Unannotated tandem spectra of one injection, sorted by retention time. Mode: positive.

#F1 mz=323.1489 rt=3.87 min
{"peaks": [[69.0704,14],[109.1015,2],[123.0807,2],[195.0650,8],[219.0644,3],[221.0812,2],[223.0608,3],[230.1301,4],[235.0952,6],[235.1340,2],[237.0755,100],[238.0778,6],[239.0550,11],[249.0754,22],[269.1163,2],[287.1275,7],[305.1365,2],[323.1497,3]]}

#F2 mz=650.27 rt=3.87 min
{"peaks": [[153.0545,26],[154.0581,3],[189.0525,1],[367.1168,1],[431.1844,1],[449.1959,17],[450.1997,6],[467.2063,100],[468.2099,46],[469.2133,4],[477.1898,2],[478.1930,1]]}

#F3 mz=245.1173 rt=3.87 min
{"peaks": [[51.0236,2],[53.0029,1],[53.0393,97],[54.0426,2],[71.0497,7],[79.0548,3],[81.0340,100],[82.0373,3],[105.0700,1],[107.0492,3],[117.0700,3],[119.0859,2],[123.0803,2],[145.0647,4],[147.0802,2],[151.0753,13],[189.1273,2],[217.1222,10]]}

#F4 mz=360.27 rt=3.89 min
{"peaks": [[116.9846,28],[140.9842,17],[154.9999,51],[157.0159,8],[167.0000,7],[177.0206,30],[195.0316,8],[205.0138,5],[213.0048,6],[221.0106,5],[223.0264,20],[263.0205,18],[273.0428,10],[275.0581,25],[291.0507,35],[293.0685,100],[294.0702,8],[319.0858,8]]}

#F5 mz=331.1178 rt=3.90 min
{"peaks": [[121.0649,100],[122.0683,3],[137.0603,1],[149.0597,6],[151.0756,1],[177.0545,2],[181.0494,24],[195.0654,2],[257.1171,34],[258.1210,3],[270.0884,4],[284.1040,2],[285.1118,7],[313.1065,2]]}

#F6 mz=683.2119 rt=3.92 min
{"peaks": [[84.9131,4],[85.9932,4],[127.0084,4],[158.9580,4],[189.0519,18],[203.0318,22],[215.0677,8],[275.0882,39],[276.0963,17],[289.1037,55],[302.1240,5],[353.0992,100],[354.1059,7],[399.1414,7],[413.1572,40],[467.7761,4],[486.1840,6],[564.3679,5]]}

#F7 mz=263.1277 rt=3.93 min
{"peaks": [[53.0393,45],[71.0496,16],[79.0547,18],[81.0340,100],[81.0703,6],[95.0494,6],[97.0650,20],[123.0443,6],[145.0647,10],[147.0800,9],[151.0753,17],[175.0755,8],[175.1115,20],[203.1063,6],[217.1220,58],[221.1173,6],[245.1174,11],[263.1276,40]]}

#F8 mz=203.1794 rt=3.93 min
{"peaks": [[69.0705,17],[81.0703,24],[84.9601,13],[91.0544,7],[93.0702,20],[95.0859,52],[105.0703,33],[107.0857,33],[109.1015,39],[119.0856,43],[121.1014,39],[123.1170,11],[133.1012,57],[143.0854,9],[147.1167,65],[161.1323,30],[175.1479,9],[203.1793,100]]}

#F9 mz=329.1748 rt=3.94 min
{"peaks": [[157.1009,13],[169.1009,27],[171.1166,100],[183.1166,92],[185.0961,20],[185.1321,21],[195.1165,16],[197.1322,34],[211.1115,39],[213.1277,15],[225.1269,15],[229.1228,21],[239.1790,26],[265.1584,29],[267.1739,24],[283.1686,27],[293.1531,19],[311.1639,35]]}

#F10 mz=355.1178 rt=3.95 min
{"peaks": [[131.0489,12],[135.0440,100],[137.0596,60],[160.0517,96],[161.0594,14],[163.0388,12],[177.0546,17],[185.0593,12],[203.0701,25],[219.0809,14],[233.0966,10],[247.0747,18],[261.0912,11],[275.0692,10],[277.0853,13],[304.0726,12],[305.0804,19],[319.0966,25]]}

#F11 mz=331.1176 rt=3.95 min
{"peaks": [[60.0449,2],[121.0649,100],[122.0681,3],[149.0596,6],[171.1159,3],[172.1201,4],[177.0547,2],[181.0493,23],[184.1205,3],[240.1828,2],[257.1169,34],[258.1201,3],[266.1622,2],[270.0881,4],[284.1047,2],[285.1115,9],[313.1068,1]]}

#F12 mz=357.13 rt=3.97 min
{"peaks": [[131.0491,18],[135.0440,100],[136.0470,7],[137.0596,20],[138.0647,2],[149.0596,2],[160.0516,3],[161.0549,3],[163.0752,8],[175.0389,3],[175.0752,3],[231.0794,3],[259.0755,2],[261.0916,3],[263.1068,3],[289.0863,4],[291.1014,2],[303.1016,2]]}

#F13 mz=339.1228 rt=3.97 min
{"peaks": [[131.0491,100],[135.0439,41],[137.0596,18],[147.0441,8],[149.0595,12],[161.0596,8],[163.0387,12],[163.0751,49],[175.0387,21],[176.0464,9],[231.0803,10],[261.0905,18],[263.1066,13],[289.0853,41],[291.1006,15],[303.1009,18],[321.1118,13],[339.1213,9]]}

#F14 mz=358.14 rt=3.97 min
{"peaks": [[131.0491,20],[132.0524,3],[135.0439,100],[136.0473,13],[137.0596,35],[138.0630,5],[147.0442,2],[151.0389,2],[161.0597,3],[163.0750,6],[175.0386,3],[187.0758,2],[215.0704,2],[231.0802,2],[261.0904,3],[263.1077,3],[289.0857,4],[290.0885,2]]}

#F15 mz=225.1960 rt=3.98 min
{"peaks": [[55.0549,2],[57.0704,1],[61.0402,9],[83.0859,13],[97.0650,2],[100.1123,78],[101.1157,4],[143.1177,17],[153.0909,4],[156.9751,2],[192.9111,2],[225.1958,100]]}

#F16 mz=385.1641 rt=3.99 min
{"peaks": [[63.9817,29],[63.9855,25],[109.0649,7],[133.0648,7],[137.0594,35],[161.0596,62],[163.0753,31],[233.0955,24],[237.0901,9],[261.0905,20],[265.0863,45],[265.1222,23],[278.0942,9],[293.1173,49],[297.1121,100],[310.1166,15],[311.1268,7],[325.1423,9]]}

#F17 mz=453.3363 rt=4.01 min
{"peaks": [[81.0703,39],[95.0858,59],[105.0700,50],[107.0856,53],[109.1012,53],[119.0855,76],[121.1012,70],[133.1012,58],[135.1168,44],[145.1009,49],[147.1168,40],[159.1166,60],[173.1321,37],[175.1479,34],[187.1474,67],[189.1633,81],[201.1633,100],[213.1636,34]]}

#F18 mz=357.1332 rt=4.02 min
{"peaks": [[91.0843,4],[123.0434,4],[131.0399,4],[131.0491,27],[135.0440,100],[136.0477,4],[137.0595,94],[138.0634,4],[139.9243,4],[149.0592,6],[151.0388,4],[161.0603,4],[163.0746,6],[175.0388,4],[187.0757,5],[201.1624,5],[289.0860,6],[297.1484,4]]}

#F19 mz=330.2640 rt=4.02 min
{"peaks": [[57.0705,19],[60.0450,100],[67.0547,11],[71.0861,31],[81.0704,20],[85.1015,14],[95.0858,22],[121.0648,69],[137.1324,6],[142.0862,34],[155.1429,47],[158.1171,9],[181.0492,17],[257.1167,19],[285.1115,10],[289.0689,9],[312.2539,6],[330.2628,6]]}

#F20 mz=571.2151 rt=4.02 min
{"peaks": [[89.0883,5],[99.1185,5],[167.0697,16],[261.1103,10],[393.1315,9],[405.1302,9],[406.1380,10],[407.1447,13],[414.1643,8],[421.1252,39],[436.1476,100],[437.1554,14],[467.1658,26],[481.1429,10],[495.1588,11],[496.1681,51],[571.2142,44]]}

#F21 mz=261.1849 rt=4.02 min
{"peaks": [[81.0704,16],[93.0701,9],[95.0856,8],[105.0700,10],[107.0854,13],[109.1008,3],[119.0856,9],[121.1013,8],[131.0856,16],[133.1010,4],[145.1010,48],[157.1018,3],[159.1167,92],[160.1199,4],[173.1322,23],[201.0906,7],[201.1636,100],[202.1668,9]]}

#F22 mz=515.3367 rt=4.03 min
{"peaks": [[93.0700,55],[105.0700,54],[107.0855,73],[109.1012,58],[119.0853,100],[121.1012,65],[133.1004,87],[135.1162,64],[145.1011,91],[147.1165,100],[159.1163,67],[161.1320,89],[171.1164,53],[173.1323,73],[175.1114,56],[175.1479,72],[189.1268,67],[201.1266,69]]}

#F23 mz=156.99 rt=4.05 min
{"peaks": [[53.9397,5],[72.9376,5],[74.9380,32],[78.9974,8],[92.9483,12],[97.0078,19],[106.9921,43],[110.0713,5],[113.9638,4],[114.9653,3],[115.9641,100],[116.9728,3],[125.0024,56],[126.9553,8],[133.9500,5],[133.9744,19],[142.0777,2],[144.9660,2]]}

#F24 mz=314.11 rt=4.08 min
{"peaks": [[67.0548,3],[71.0859,3],[95.0859,3],[141.1270,5],[218.8683,3],[269.0803,10],[270.0862,4],[297.0751,4],[298.0830,85],[299.0865,24],[314.1099,100]]}

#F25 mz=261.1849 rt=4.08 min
{"peaks": [[81.0701,6],[88.0759,4],[93.0702,5],[95.0857,6],[105.0700,10],[106.0864,5],[107.0855,6],[119.0856,6],[131.0856,11],[133.1010,4],[145.1010,29],[159.1166,100],[160.1205,6],[173.0958,3],[173.1320,9],[201.0906,3],[201.1636,45],[202.1671,5]]}

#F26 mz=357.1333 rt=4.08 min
{"peaks": [[95.0861,2],[131.0491,13],[135.0439,29],[137.0595,100],[138.0632,3],[147.8807,2],[151.0387,3],[153.0550,2],[161.0595,8],[163.0742,2],[173.0591,2],[175.0757,2],[263.1057,3],[289.0851,3]]}

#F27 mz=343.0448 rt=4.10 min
{"peaks": [[63.8835,6],[240.2318,17],[270.0126,1],[284.0314,2],[285.0388,13],[298.0083,3],[299.0177,5],[300.0254,1],[310.0081,3],[312.0258,6],[312.9979,6],[313.0332,58],[314.0035,1],[314.0367,6],[327.0136,7],[328.0208,97],[329.0238,7],[343.0443,100]]}

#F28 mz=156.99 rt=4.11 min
{"peaks": [[53.9397,4],[72.9376,4],[74.9380,30],[78.9975,8],[92.9484,10],[97.0078,15],[106.9921,38],[110.0714,4],[113.9637,4],[114.9661,3],[115.9641,100],[116.9723,3],[125.0025,52],[126.9554,6],[133.9500,3],[133.9745,20],[142.0773,2],[144.9658,3]]}

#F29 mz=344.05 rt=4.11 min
{"peaks": [[63.9261,7],[240.2318,14],[241.2350,2],[285.0389,19],[286.0414,5],[298.0109,3],[299.0177,4],[300.0236,3],[310.0092,3],[312.0262,6],[312.9977,9],[313.0329,60],[314.0369,20],[327.0128,7],[328.0208,100],[329.0244,35],[330.0272,3],[344.0478,37]]}

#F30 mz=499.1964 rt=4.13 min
{"peaks": [[64.0425,29],[135.0441,9],[153.0545,100],[163.0388,24],[175.1119,5],[193.0493,5],[195.0662,5],[201.0909,8],[203.1061,4],[229.0862,16],[229.1222,5],[257.0801,5],[257.1162,17],[271.1323,64],[272.1355,5],[299.1276,24],[317.1378,23],[453.1894,3]]}

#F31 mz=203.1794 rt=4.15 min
{"peaks": [[69.0704,3],[81.0702,19],[84.9601,15],[93.0699,13],[95.0858,59],[105.0701,22],[107.0857,37],[109.1012,35],[119.0855,27],[121.1015,19],[123.1165,7],[133.1009,24],[145.1010,4],[147.1166,49],[161.1321,22],[175.1479,8],[180.9842,3],[203.1792,100]]}

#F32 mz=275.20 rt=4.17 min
{"peaks": [[55.0549,22],[67.0548,25],[79.0547,22],[81.0703,45],[91.0545,38],[93.0701,35],[95.0859,32],[105.0701,74],[107.0858,34],[109.1013,20],[119.0855,75],[121.1008,25],[131.0857,26],[133.1011,100],[145.1010,34],[147.1164,62],[159.1162,24],[275.1997,89]]}

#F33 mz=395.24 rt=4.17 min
{"peaks": [[57.0705,1],[85.0655,2],[95.0859,1],[96.0808,1],[98.0967,100],[99.1000,1],[107.0858,2],[121.1018,1],[145.1009,1],[161.1324,1],[182.1536,14],[293.1071,1],[311.1169,48],[312.1190,6],[329.1956,1],[335.2185,7],[395.2393,8]]}

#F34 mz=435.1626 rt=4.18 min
{"peaks": [[123.0415,8],[133.1013,2],[147.1176,1],[159.1172,1],[189.0522,10],[193.0858,4],[215.0677,1],[227.1444,1],[233.1171,2],[247.0946,2],[261.0725,11],[262.1198,2],[265.1072,2],[275.0884,2],[276.0965,100],[277.1004,8],[375.1416,2],[435.1621,5]]}

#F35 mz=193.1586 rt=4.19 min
{"peaks": [[69.0340,15],[69.0704,14],[81.0703,20],[83.0495,21],[93.0702,10],[95.0858,28],[105.0700,14],[107.0857,18],[109.0649,13],[109.1013,34],[119.0856,23],[123.0805,30],[123.1168,28],[133.1012,15],[135.1167,30],[137.0961,13],[175.1478,28],[193.1585,100]]}

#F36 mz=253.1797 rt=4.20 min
{"peaks": [[55.0548,8],[67.0547,21],[69.0705,34],[81.0704,37],[83.0859,13],[93.0702,21],[95.0858,58],[107.0856,32],[109.0650,13],[109.1013,100],[113.0598,8],[119.0856,19],[123.0802,21],[123.1167,41],[133.1011,19],[135.1166,45],[137.0959,20],[175.1481,17]]}

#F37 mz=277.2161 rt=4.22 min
{"peaks": [[55.0549,19],[67.0549,27],[69.0704,22],[79.0547,28],[81.0704,48],[91.0547,19],[93.0702,59],[95.0858,31],[105.0702,20],[107.0858,35],[109.1015,19],[119.0856,17],[121.1013,30],[133.1012,24],[135.1167,23],[137.0596,100],[147.1168,21],[277.2159,31]]}

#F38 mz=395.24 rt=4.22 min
{"peaks": [[57.0705,2],[95.0860,1],[96.0812,2],[98.0967,100],[99.1002,4],[109.1011,1],[119.0856,2],[133.1015,1],[145.1004,1],[159.1166,1],[182.1539,16],[214.0287,1],[294.0907,4],[311.1167,54],[312.1178,3],[329.1988,1],[335.2188,6],[395.2389,10]]}

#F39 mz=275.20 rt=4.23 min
{"peaks": [[55.0549,25],[67.0548,30],[69.0705,21],[79.0548,23],[81.0704,40],[91.0546,41],[93.0702,33],[95.0858,38],[105.0701,82],[107.0858,31],[119.0856,78],[121.1013,27],[131.0854,28],[133.1012,100],[145.1011,34],[147.1167,71],[159.1169,23],[275.2005,78]]}

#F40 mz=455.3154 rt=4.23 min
{"peaks": [[95.0860,44],[107.0857,42],[109.1013,31],[119.0856,42],[121.1013,45],[133.1010,43],[135.1167,36],[145.1010,31],[147.1165,52],[159.1165,32],[161.1322,60],[173.1325,34],[185.1320,33],[187.1476,37],[189.1271,31],[201.1634,100],[215.1789,29],[437.3037,31]]}

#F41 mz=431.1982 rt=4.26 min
{"peaks": [[195.0917,10],[220.0869,100],[221.0905,9],[237.1135,22],[238.1160,2],[313.1447,53],[314.1473,6],[431.1979,93]]}

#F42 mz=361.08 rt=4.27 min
{"peaks": [[286.0416,5],[300.0585,7],[301.0647,5],[302.0367,4],[314.0375,16],[315.0410,5],[316.0534,5],[327.0456,4],[328.0560,5],[329.0302,2],[329.0611,55],[330.0320,20],[330.0644,13],[331.0344,7],[344.0502,13],[345.0559,100],[346.0580,30],[361.0817,23]]}

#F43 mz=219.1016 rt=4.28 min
{"peaks": [[129.0698,14],[131.0856,25],[141.0697,15],[157.0647,21],[158.0728,7],[159.0804,28],[159.1165,3],[169.0644,13],[170.0727,6],[174.0674,46],[175.0744,9],[186.0675,12],[188.0839,4],[189.0909,100],[190.0944,6],[191.1070,6],[201.0909,41],[219.1014,41]]}

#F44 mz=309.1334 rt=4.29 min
{"peaks": [[69.0705,19],[181.0494,10],[205.0496,5],[207.0292,3],[207.0651,8],[209.0443,4],[221.0810,4],[223.0600,100],[224.0635,6],[225.0392,12],[235.0600,22],[237.0755,3],[241.0857,3],[245.1176,2],[249.0757,4],[255.1014,4],[273.1120,5],[291.1226,6]]}

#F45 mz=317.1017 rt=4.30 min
{"peaks": [[121.0649,100],[122.0680,3],[133.0647,3],[137.0597,5],[149.0598,11],[163.0389,56],[164.0423,3],[167.0338,85],[168.0370,4],[177.0544,4],[181.0492,15],[201.0513,4],[209.0444,9],[243.1014,81],[244.1054,6],[270.0887,3],[271.0962,19],[299.0911,6]]}

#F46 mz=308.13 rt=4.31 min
{"peaks": [[69.0705,20],[181.0496,10],[205.0497,5],[207.0293,3],[207.0653,7],[209.0444,4],[221.0812,4],[223.0601,100],[225.0392,13],[232.1095,2],[235.0600,24],[237.0757,3],[241.0858,3],[245.1172,3],[249.0757,5],[255.1015,4],[273.1121,6],[291.1226,6]]}

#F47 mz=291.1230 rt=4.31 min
{"peaks": [[69.0705,35],[181.0496,51],[205.0497,27],[207.0653,37],[208.0366,7],[209.0444,17],[213.0910,9],[221.0810,18],[223.0601,100],[232.1095,7],[235.0602,59],[236.0658,7],[241.0859,11],[245.1176,8],[249.0756,16],[255.1017,16],[273.1121,18],[291.1229,9]]}

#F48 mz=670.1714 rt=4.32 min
{"peaks": [[64.9705,18],[235.0610,12],[345.0409,12],[363.0530,100],[365.0330,27],[380.0552,14],[381.0632,25],[398.0660,55],[399.0730,14],[543.0942,16],[551.0956,13],[566.0833,19],[568.0991,15],[584.0978,16],[596.1023,13],[611.1552,18],[652.1587,20],[670.1730,27]]}

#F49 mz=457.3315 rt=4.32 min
{"peaks": [[64.0490,45],[95.0860,31],[107.0858,39],[109.1015,30],[119.0858,38],[121.1015,43],[133.1013,61],[135.1169,37],[145.1013,31],[147.1169,35],[159.1167,29],[161.1322,43],[173.1322,34],[175.1479,40],[177.1638,52],[187.1481,92],[189.1630,27],[205.1588,100]]}

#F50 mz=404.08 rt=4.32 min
{"peaks": [[69.0705,20],[236.9844,23],[252.9793,34],[263.0006,20],[266.9948,16],[293.0107,28],[294.9902,93],[306.9904,14],[308.9693,44],[309.0052,18],[313.0002,69],[320.0368,16],[337.0728,76],[363.0529,17],[365.0316,17],[381.0633,83],[395.0441,18],[399.0737,100]]}

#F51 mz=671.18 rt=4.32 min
{"peaks": [[63.9332,72],[235.0604,28],[363.0532,100],[364.0557,21],[365.0320,30],[380.0555,19],[381.0623,44],[398.0676,54],[399.0722,29],[551.0984,20],[566.0839,32],[568.0875,22],[569.0969,26],[584.0978,28],[596.0949,18],[597.1047,19],[638.1414,20],[652.1586,22]]}

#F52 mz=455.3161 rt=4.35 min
{"peaks": [[81.0702,43],[85.0655,35],[93.0702,43],[95.0860,80],[107.0859,67],[109.1013,72],[119.0856,42],[121.1014,100],[123.1171,44],[133.1014,47],[135.1169,55],[145.1013,36],[147.1169,38],[159.1169,45],[161.1322,35],[177.1641,33],[185.1327,51],[203.1427,33]]}

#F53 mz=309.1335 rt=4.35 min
{"peaks": [[69.0705,18],[181.0497,9],[205.0497,5],[207.0294,4],[207.0650,6],[209.0441,4],[221.0809,4],[223.0602,100],[224.0632,6],[225.0394,12],[235.0601,24],[236.0641,2],[237.0757,2],[241.0863,2],[249.0753,4],[255.1018,5],[273.1125,6],[291.1233,5]]}

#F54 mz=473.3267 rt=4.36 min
{"peaks": [[81.0706,40],[85.0652,19],[95.0860,85],[107.0858,43],[109.1015,83],[119.0856,21],[121.1016,51],[123.1171,33],[127.1120,31],[133.1014,22],[135.1171,25],[137.1324,20],[147.1168,30],[159.1167,23],[161.1324,18],[175.1484,100],[185.1320,32],[203.1800,20]]}

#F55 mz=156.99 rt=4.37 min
{"peaks": [[53.9397,3],[64.0137,3],[72.9376,4],[74.9380,29],[78.9975,7],[92.9485,10],[97.0079,15],[106.9922,36],[110.0715,3],[113.9637,4],[114.9656,2],[115.9642,100],[116.9724,3],[125.0026,47],[126.9554,5],[133.9504,2],[133.9746,20],[144.9662,2]]}

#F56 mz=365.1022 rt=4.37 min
{"peaks": [[288.0785,8],[289.0854,9],[290.0934,28],[303.0647,9],[304.0718,6],[305.0797,9],[306.0887,7],[319.0956,8],[321.1118,75],[322.1150,7],[332.0678,12],[333.0771,8],[334.0843,17],[335.0894,10],[347.0914,32],[350.0780,53],[351.0817,8],[365.1018,100]]}

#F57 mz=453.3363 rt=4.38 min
{"peaks": [[81.0703,44],[95.0858,76],[105.0702,43],[107.0857,100],[109.1014,68],[119.0856,60],[121.1012,100],[123.1171,51],[133.1010,77],[135.1168,46],[147.1167,42],[159.1166,50],[173.1324,58],[175.1481,69],[187.1478,73],[201.1633,80],[213.1637,57],[215.1792,90]]}

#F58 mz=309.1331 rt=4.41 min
{"peaks": [[69.0704,20],[181.0492,10],[205.0495,4],[207.0286,3],[207.0649,6],[209.0440,4],[221.0812,4],[223.0598,100],[224.0633,7],[225.0392,14],[235.0599,24],[237.0753,3],[245.1169,3],[249.0748,4],[255.1012,4],[273.1122,5],[291.1195,5],[309.1340,2]]}

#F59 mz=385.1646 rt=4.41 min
{"peaks": [[137.0596,40],[151.0753,11],[161.0595,88],[163.0751,28],[175.0752,11],[201.0906,10],[205.1009,13],[233.0958,33],[237.0907,14],[261.0907,31],[265.0857,65],[265.1217,32],[278.0935,22],[293.1168,60],[294.1225,11],[297.1118,100],[310.1194,10],[325.1428,15]]}

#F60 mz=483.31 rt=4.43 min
{"peaks": [[81.0703,37],[95.0858,43],[107.0857,50],[109.1014,46],[119.0856,39],[121.1013,53],[125.0961,47],[133.1008,67],[135.0806,44],[135.1171,40],[147.1168,51],[171.1166,52],[173.1329,45],[185.1327,37],[187.1480,40],[299.1628,41],[447.2878,43],[465.3013,100]]}

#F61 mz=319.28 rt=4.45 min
{"peaks": [[91.0542,3],[96.0807,2],[105.0698,2],[134.0961,2],[164.1065,2],[170.1900,6],[226.2159,5],[227.2199,2],[300.2681,100],[301.2715,43],[302.2747,3],[319.2819,44]]}

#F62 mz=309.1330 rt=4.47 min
{"peaks": [[69.0704,17],[135.0439,2],[181.0494,11],[205.0490,5],[207.0289,2],[207.0651,8],[209.0440,4],[213.0905,2],[221.0811,4],[223.0598,100],[224.0632,6],[225.0389,11],[232.1088,2],[235.0601,22],[237.0756,2],[249.0755,4],[273.1114,6],[291.1237,4]]}

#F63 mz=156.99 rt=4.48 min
{"peaks": [[53.9397,4],[63.9488,3],[72.9376,3],[74.9380,31],[78.9974,6],[92.9484,11],[97.0079,14],[106.9921,31],[110.0716,3],[113.9637,4],[114.9664,2],[115.9641,100],[116.9728,3],[125.0025,44],[126.9554,4],[133.9505,2],[133.9745,19],[142.0774,5]]}

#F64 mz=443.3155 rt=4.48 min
{"peaks": [[57.0705,10],[63.9056,23],[67.0548,11],[69.0704,12],[81.0703,64],[83.0859,10],[95.0858,100],[107.0856,10],[109.1013,43],[121.1014,12],[123.1169,42],[133.1010,7],[135.1168,10],[137.1323,91],[147.1166,9],[149.1324,10],[163.1480,8],[217.1221,11]]}

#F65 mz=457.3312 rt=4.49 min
{"peaks": [[85.0653,72],[95.0858,69],[107.0858,57],[109.1014,66],[119.0856,74],[121.1014,75],[133.1012,99],[135.1168,74],[145.1011,100],[147.1165,89],[149.1322,46],[159.1169,61],[161.1324,74],[173.1320,50],[175.1478,62],[185.1324,64],[187.1479,50],[203.1429,81]]}

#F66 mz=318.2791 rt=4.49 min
{"peaks": [[65.9892,3],[69.0704,2],[81.0706,2],[91.0543,2],[105.0701,2],[107.0851,2],[121.1006,2],[170.1901,7],[193.1628,1],[225.0054,2],[226.2162,2],[283.8076,2],[300.2335,3],[300.2681,94],[301.2719,8],[318.2785,100]]}

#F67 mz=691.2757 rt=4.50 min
{"peaks": [[153.0545,37],[154.0575,1],[347.0908,2],[349.1056,4],[353.1009,4],[361.1053,3],[375.1221,2],[421.2008,4],[431.1303,1],[431.1851,17],[449.1955,100],[450.1997,10],[459.1774,5],[467.2069,9],[491.2059,5],[509.2162,56],[510.2178,6],[613.2354,1]]}

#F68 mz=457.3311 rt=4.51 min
{"peaks": [[81.0703,40],[85.0651,82],[95.0858,54],[107.0856,57],[109.1012,49],[119.0853,86],[121.1012,78],[133.1012,82],[135.1164,55],[145.1009,98],[147.1164,100],[149.1324,43],[159.1168,66],[161.1323,74],[173.1320,54],[175.1480,60],[185.1321,49],[203.1426,61]]}

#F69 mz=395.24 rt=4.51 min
{"peaks": [[57.0704,2],[81.0702,2],[95.0856,2],[98.0967,100],[99.0999,2],[107.0855,2],[109.1013,2],[119.0858,2],[121.1014,4],[133.1012,2],[161.1320,2],[163.1481,2],[182.1537,15],[195.0986,10],[311.1169,54],[312.1197,5],[335.2178,6],[395.2409,9]]}

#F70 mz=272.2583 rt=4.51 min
{"peaks": [[57.0705,16],[58.0658,35],[71.0860,10],[85.1015,4],[102.0554,2],[104.0708,59],[105.0745,1],[272.2580,100]]}

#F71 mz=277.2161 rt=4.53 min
{"peaks": [[55.0549,25],[67.0548,46],[69.0705,27],[79.0546,53],[81.0703,64],[83.0860,16],[93.0702,100],[95.0858,62],[105.0701,26],[107.0857,66],[109.1015,30],[119.0855,24],[121.1012,79],[133.1010,28],[135.1167,61],[147.1165,26],[149.1321,41],[277.2159,33]]}

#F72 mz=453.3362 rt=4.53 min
{"peaks": [[81.0703,32],[95.0859,60],[105.0702,31],[107.0858,61],[109.1013,44],[119.0857,65],[121.1013,51],[133.1012,54],[135.1169,32],[145.1010,38],[159.1168,48],[161.1321,39],[173.1322,31],[175.1481,39],[187.1479,54],[189.1635,79],[201.1637,100],[213.1634,30]]}

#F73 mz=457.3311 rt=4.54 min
{"peaks": [[57.0705,10],[67.0547,9],[69.0704,13],[81.0703,74],[83.0860,10],[93.0702,7],[95.0858,100],[107.0856,9],[109.1014,38],[121.1014,12],[123.1168,39],[135.1167,12],[137.1323,93],[145.1006,8],[159.1168,7],[171.1162,9],[213.1273,9],[215.1426,11]]}

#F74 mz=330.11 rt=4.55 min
{"peaks": [[63.8844,11],[271.0607,1],[286.0847,3],[299.0547,3],[313.0704,5],[314.0782,100],[315.0815,35],[316.0837,4],[330.1051,90]]}

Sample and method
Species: Euphorbiaceae
Acquired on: Q-Exactive Plus
Preparation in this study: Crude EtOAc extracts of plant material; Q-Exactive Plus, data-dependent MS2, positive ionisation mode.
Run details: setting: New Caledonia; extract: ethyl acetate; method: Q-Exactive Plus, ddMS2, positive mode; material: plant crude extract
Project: New Caledonian Euphorbiaceae part1
MassIVE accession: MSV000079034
